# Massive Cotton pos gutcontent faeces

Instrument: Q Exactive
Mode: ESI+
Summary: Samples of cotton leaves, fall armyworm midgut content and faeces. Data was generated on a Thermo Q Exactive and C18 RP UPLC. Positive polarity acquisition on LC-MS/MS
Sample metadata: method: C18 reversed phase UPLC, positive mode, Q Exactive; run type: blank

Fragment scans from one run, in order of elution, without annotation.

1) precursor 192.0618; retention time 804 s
72.0450:42 82.0143:54 86.9932:35 96.9956:97 100.0249:71 110.0090:325 123.9646:56 128.0195:999 146.0299:127 151.0352:175

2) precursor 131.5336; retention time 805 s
78.9995:230 79.0184:35 88.0048:999 97.0100:117 100.0140:40 111.0201:62 115.9642:111 116.9721:34

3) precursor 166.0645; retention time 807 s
83.9305:38 84.0121:195 102.0223:448 115.9642:57 120.0326:141 121.9868:41 124.9563:47 125.0380:75 137.0143:48 142.9670:999

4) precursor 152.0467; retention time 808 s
69.9941:37 78.9995:204 79.0184:92 88.0048:999 97.0100:119 100.0143:75 111.0206:559 115.9643:126 133.9747:76 138.9801:98

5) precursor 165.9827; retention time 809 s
83.9302:58 84.0119:154 102.0223:443 115.9642:85 120.0326:96 121.9871:45 124.9565:72 125.0381:80 142.9669:999 165.9830:198

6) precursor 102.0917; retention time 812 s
56.9655:249 60.0451:999 70.0132:280 79.0184:142 102.0916:94

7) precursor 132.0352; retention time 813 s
78.9995:207 79.9972:101 88.0048:999 89.0025:617 97.0099:135 98.0077:73 111.0208:110 112.0183:83 115.9643:138 117.9597:71

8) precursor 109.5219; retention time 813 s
77.9994:999 87.0046:997

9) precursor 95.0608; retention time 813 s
63.0233:300 71.0298:108 72.0285:999 74.0328:34 83.0381:49

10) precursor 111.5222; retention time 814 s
78.9995:155 79.0184:33 79.9972:97 88.0048:999 89.0025:564 97.0100:127 98.0077:90

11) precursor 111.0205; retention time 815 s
77.9994:41 78.9995:298 87.0046:39 88.0048:999 97.0099:104

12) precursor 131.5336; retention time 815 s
78.9995:273 88.0048:999 97.0099:100 111.0205:92 115.9643:134 116.9720:51

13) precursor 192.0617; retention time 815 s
72.0450:40 82.0143:70 96.9956:52 100.0247:60 110.0090:294 123.9645:62 128.0194:999 146.0299:131 150.0218:43 151.0353:198

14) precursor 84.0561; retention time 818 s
56.0502:999 58.9038:55 84.0562:983

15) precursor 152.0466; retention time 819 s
69.9941:38 78.9995:218 79.0185:76 88.0048:999 97.0100:132 100.0143:92 111.0206:592 115.9643:123 133.9748:75 138.9800:95

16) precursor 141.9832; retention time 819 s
56.0426:38 59.9309:164 100.9571:106 118.9676:999 141.9831:111

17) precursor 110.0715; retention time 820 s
77.9994:997 87.0046:999

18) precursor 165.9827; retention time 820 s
84.0119:200 102.0223:375 115.9641:78 116.9721:32 120.0326:135 120.0810:48 124.9567:40 125.0380:87 142.9669:999 165.9829:168

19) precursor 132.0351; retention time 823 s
78.9995:205 79.9972:161 88.0048:999 89.0025:824 97.0100:134 98.0078:70 111.0205:90 112.0184:85 115.9644:147 117.9598:84

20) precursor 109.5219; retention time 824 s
72.9378:32 77.0017:59 77.9994:978 86.0069:35 87.0046:999

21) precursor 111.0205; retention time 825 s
69.9943:34 78.9996:287 88.0048:999 97.0101:93

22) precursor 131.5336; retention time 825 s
78.9995:224 79.0184:46 86.1051:34 88.0048:999 97.0100:131 100.0144:35 115.9643:171

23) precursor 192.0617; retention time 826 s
68.9828:31 72.0451:38 82.0144:72 96.9956:79 100.0248:66 110.0091:295 123.9646:51 128.0195:999 146.0299:114 151.0354:186

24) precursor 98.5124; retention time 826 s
51.9218:514 57.0455:999 71.9474:577 93.9559:550

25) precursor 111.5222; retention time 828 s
78.9996:200 79.9973:123 88.0048:999 89.0025:632 91.0064:56 97.0100:116 98.0077:80 100.0113:35

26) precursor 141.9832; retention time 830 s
59.9310:78 89.9491:49 100.9572:140 118.9676:999 129.0719:46 130.8841:48 141.9834:148

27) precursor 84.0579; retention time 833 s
56.0501:999 75.9930:90 84.0562:949

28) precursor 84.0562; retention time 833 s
53.6984:98 56.0502:999 60.7224:120 62.4412:115 63.8289:92 67.3042:119 71.6466:103 72.4991:106

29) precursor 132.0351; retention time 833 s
78.9995:214 79.9973:194 88.0048:999 89.0025:856 97.0102:160 100.0144:82 111.0204:120 112.0181:83 115.9642:128 117.9597:118

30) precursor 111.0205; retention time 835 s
78.9996:353 87.0046:45 88.0048:999 97.0100:79 97.0571:31

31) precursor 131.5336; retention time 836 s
69.9944:33 78.9995:223 88.0048:999 97.0100:101 111.0205:34 115.9644:160 116.9723:40

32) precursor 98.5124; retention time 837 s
57.0454:999 70.0656:445 76.0453:438

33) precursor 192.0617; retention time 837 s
72.0451:53 82.0145:71 96.9956:87 100.0248:61 110.0090:331 123.9645:57 128.0195:999 146.0298:140 150.0218:42 151.0353:150

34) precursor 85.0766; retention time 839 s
58.0658:105 68.0501:86 76.0699:54 85.0766:999

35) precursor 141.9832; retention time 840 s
59.9309:103 67.0205:42 100.9571:132 118.9676:999 126.9087:43 128.9630:48 130.1510:42 133.9085:51 141.9834:150

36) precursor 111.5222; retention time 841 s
78.9995:228 79.9973:157 88.0048:999 89.0025:734 97.0101:189 98.0078:104

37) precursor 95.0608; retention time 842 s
62.0245:48 63.0232:325 71.0297:123 72.0285:999 81.0339:31 83.0381:31 95.0609:31

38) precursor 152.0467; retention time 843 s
69.9941:35 78.9995:218 79.0185:49 88.0048:999 97.0100:128 100.0144:86 111.0206:611 115.9644:135 133.9748:78 138.9801:96

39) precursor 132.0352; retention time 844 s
78.9995:200 79.9973:205 88.0048:999 89.0025:701 97.0100:161 98.0078:123 100.0144:62 111.0208:67 112.0184:96 115.9644:169

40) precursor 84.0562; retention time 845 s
56.0502:999 84.0561:860

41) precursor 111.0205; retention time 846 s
78.9996:266 88.0048:999 97.0099:103

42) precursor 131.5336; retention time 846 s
78.9995:282 88.0049:999 97.0099:55 111.0205:68 115.9642:132 116.9724:45

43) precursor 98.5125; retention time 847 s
57.0454:999 81.0450:503

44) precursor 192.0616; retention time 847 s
72.0452:52 82.0144:68 96.9956:100 100.0248:71 110.0091:250 123.9648:58 128.0195:999 146.0301:102 151.0353:187 169.0346:49

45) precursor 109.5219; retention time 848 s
77.9994:999 87.0046:924

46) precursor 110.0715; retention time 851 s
68.9939:33 72.9377:34 77.9994:953 87.0046:999 110.0718:62

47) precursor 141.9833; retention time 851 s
59.9310:112 89.9129:52 100.9572:107 118.9677:999 141.9831:181

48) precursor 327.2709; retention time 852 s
69.0706:69 77.0060:614 95.0164:796 118.0322:210 216.7805:78 216.7905:86 226.7769:50 231.8252:51 309.2616:62 327.2710:999

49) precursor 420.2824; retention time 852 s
86.0970:529 124.9998:162 163.0153:204 184.0733:112 295.1949:166 313.2046:459 321.2101:999 337.1825:101 339.2206:942 362.2368:152

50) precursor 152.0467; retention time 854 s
78.9995:219 79.0185:61 88.0048:999 91.0092:40 97.0100:130 100.0144:99 111.0206:634 115.9643:136 133.9747:83 138.9801:85

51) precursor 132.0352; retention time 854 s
78.9995:190 79.9973:69 88.0048:999 89.0025:759 97.0099:189 98.0077:82 111.0207:117 112.0183:77 115.9645:117 117.9599:99

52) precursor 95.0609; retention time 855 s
62.0245:42 63.0233:400 67.0549:35 71.0298:71 72.0285:999 81.0337:39 83.0382:58

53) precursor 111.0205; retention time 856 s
78.9995:374 87.0043:45 88.0048:999 97.0099:93

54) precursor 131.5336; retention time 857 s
78.9997:301 88.0049:999 97.0100:150 97.0523:35 100.0143:33 111.0206:68 115.9644:174

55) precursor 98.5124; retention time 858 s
56.0503:360 57.0454:999 82.0657:495

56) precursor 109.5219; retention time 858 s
68.9941:31 77.9994:999 87.0046:897

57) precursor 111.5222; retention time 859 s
78.9995:213 79.9973:130 88.0048:999 89.0025:691 91.0064:51 97.0100:154 98.0078:39

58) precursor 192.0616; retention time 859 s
72.0450:94 82.0144:91 96.9956:177 110.0090:313 123.9646:68 128.0195:999 146.0299:100 150.0218:60 151.0354:230 169.0348:59

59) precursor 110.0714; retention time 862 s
77.9994:999 87.0046:946

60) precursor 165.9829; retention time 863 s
84.0118:115 102.0222:318 115.9644:47 120.0326:89 120.0808:44 121.9871:60 124.9566:56 125.0376:53 142.9669:999 165.9828:165

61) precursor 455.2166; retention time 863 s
81.0703:54 86.0969:73 113.8667:55 120.9667:117 178.2155:58 195.0032:122 197.1346:63 335.2578:141 341.2524:85 455.2172:999

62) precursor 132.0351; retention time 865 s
78.9996:161 79.9973:135 88.0048:999 89.0025:683 97.0100:176 98.0078:145 100.0144:122 111.0206:108 112.0184:123 115.9643:140

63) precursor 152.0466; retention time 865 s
69.9942:42 78.9995:274 79.0184:42 88.0048:999 97.0100:129 100.0143:77 111.0206:665 115.9643:136 133.9747:86 138.9801:105

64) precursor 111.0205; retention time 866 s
77.9992:37 78.9996:403 88.0048:999 97.0100:90

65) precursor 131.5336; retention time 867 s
51.0258:31 56.0612:33 78.9995:291 86.0445:30 88.0048:999 97.0099:95 111.0204:66 115.9643:165

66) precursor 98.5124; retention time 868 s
54.0011:295 56.0502:403 57.0454:999 72.0450:335

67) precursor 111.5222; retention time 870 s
70.0657:38 78.9996:234 79.9973:117 88.0048:999 89.0025:684 91.0062:35 97.0100:143 98.0077:54

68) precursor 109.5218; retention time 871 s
77.9994:999 87.0046:837

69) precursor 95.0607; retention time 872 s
62.0245:44 63.0232:306 67.0548:38 71.0297:94 72.0285:999 74.0328:31 81.0337:43 83.0382:43 84.0119:35 95.0608:38

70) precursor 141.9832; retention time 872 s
55.9693:52 59.9310:103 100.9571:76 117.9512:54 118.9675:999 135.8652:57 141.9835:194

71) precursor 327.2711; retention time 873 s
51.8945:44 69.0705:50 77.0059:654 95.0164:769 113.9806:42 118.0321:139 217.9114:59 289.0075:49 317.2486:51 327.2708:999

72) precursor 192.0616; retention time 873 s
72.0450:111 78.9851:74 82.0142:84 96.9956:219 110.0090:345 128.0195:999 146.0297:131 150.0217:95 151.0353:177 169.0344:83

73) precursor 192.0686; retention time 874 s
72.0449:91 96.9957:161 100.0248:72 110.0090:242 123.9646:69 128.0195:999 146.0299:93 150.0219:73 151.0353:196 192.0688:669

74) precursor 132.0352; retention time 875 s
78.9995:125 79.9972:110 88.0048:999 89.0025:748 97.0101:101 98.0076:111 111.0206:150 112.0184:86 115.9643:127 117.9597:82

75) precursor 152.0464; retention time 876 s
69.9941:40 78.9995:229 79.0184:35 88.0047:999 97.0100:121 100.0143:72 111.0205:642 115.9643:127 133.9747:80 138.9800:89

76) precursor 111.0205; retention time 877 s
78.9995:292 87.0046:31 88.0048:999 97.0099:117

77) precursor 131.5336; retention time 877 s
69.9944:37 78.9996:232 88.0048:999 88.9654:31 97.0100:93 111.0206:76 111.0608:33 115.9202:30 115.9642:84 116.9720:41

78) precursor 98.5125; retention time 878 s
56.0500:271 57.0454:999 89.9286:195 92.1120:196

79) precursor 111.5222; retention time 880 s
70.0658:51 78.9995:218 79.9971:88 88.0048:999 89.0025:642 97.0100:114 98.0077:100

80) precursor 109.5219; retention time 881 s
77.0017:43 77.9994:931 86.0070:43 87.0046:999

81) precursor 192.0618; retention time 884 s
72.0450:132 78.9852:81 82.0144:67 96.9956:180 100.0247:69 110.0089:289 128.0194:999 146.0297:133 150.0218:122 151.0354:178

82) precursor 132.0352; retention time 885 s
78.9995:172 79.9973:95 88.0048:999 89.0025:707 97.0099:158 98.0076:91 100.0144:75 111.0206:73 115.9642:159 117.9596:87

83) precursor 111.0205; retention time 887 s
70.0659:30 78.9996:235 79.0182:31 88.0048:999 97.0099:38

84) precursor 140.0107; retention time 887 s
57.9355:99 98.9618:124 98.9847:348 116.9722:999 126.9676:42

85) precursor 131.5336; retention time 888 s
78.9995:265 88.0048:999 97.0099:130 100.0146:36 111.0205:110 115.9643:173

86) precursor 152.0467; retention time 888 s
69.9942:39 78.9995:219 88.0048:999 91.0090:39 97.0100:142 100.0144:81 111.0206:636 115.9643:133 133.9747:89 138.9800:95

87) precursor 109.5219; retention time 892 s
77.0016:31 77.9994:999 87.0046:939

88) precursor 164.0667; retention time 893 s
82.0143:479 100.0248:999 105.8946:32 113.9637:69 118.0351:311 123.0405:288 140.9722:43 141.0507:103 143.8681:32 146.0633:146

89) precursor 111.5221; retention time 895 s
70.0658:72 78.9995:184 79.9973:96 88.0048:999 89.0025:678 97.0101:129 98.0077:63

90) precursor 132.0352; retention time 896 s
78.9996:137 88.0048:999 89.0025:497 97.0101:99 98.0077:108 100.0143:102 111.0205:103 112.0182:91 115.9645:138 117.9597:90

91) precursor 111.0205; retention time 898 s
77.9994:41 78.9996:307 87.0044:42 88.0048:999 91.0060:40 97.0100:120

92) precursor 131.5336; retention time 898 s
78.9995:211 88.0048:999 97.0100:91 111.0206:71 115.9644:150 116.9722:50

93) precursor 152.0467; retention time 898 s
69.9941:39 78.9995:202 88.0048:999 91.0089:31 97.0100:133 100.0143:93 111.0205:722 115.9643:130 133.9747:86 138.9800:89

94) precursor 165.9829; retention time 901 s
84.0119:117 102.0222:205 115.9643:122 116.9721:58 120.0328:67 120.0809:60 124.9567:57 125.0383:75 142.9670:999 165.9828:217

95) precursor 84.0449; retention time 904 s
56.0501:153 57.0535:44 84.0450:999

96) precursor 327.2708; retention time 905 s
77.0059:713 81.0704:44 83.0863:49 86.0426:33 95.0164:999 97.1015:52 118.0322:167 131.0522:36 309.2611:76 327.2708:888

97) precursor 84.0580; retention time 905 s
56.0501:990 57.0067:54 57.0535:404 58.9031:62 64.0633:51 71.8897:56 84.0561:999

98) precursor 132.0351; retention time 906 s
78.9995:164 79.9973:116 88.0048:999 89.0025:801 97.0099:181 98.0077:136 111.0205:167 112.0183:95 115.9643:173 117.9598:81

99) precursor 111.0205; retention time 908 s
78.9995:370 88.0048:999 97.0098:79

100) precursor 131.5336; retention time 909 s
58.9801:32 78.9996:282 88.0048:999 97.0102:70 111.0208:38 115.9644:116 116.9724:63
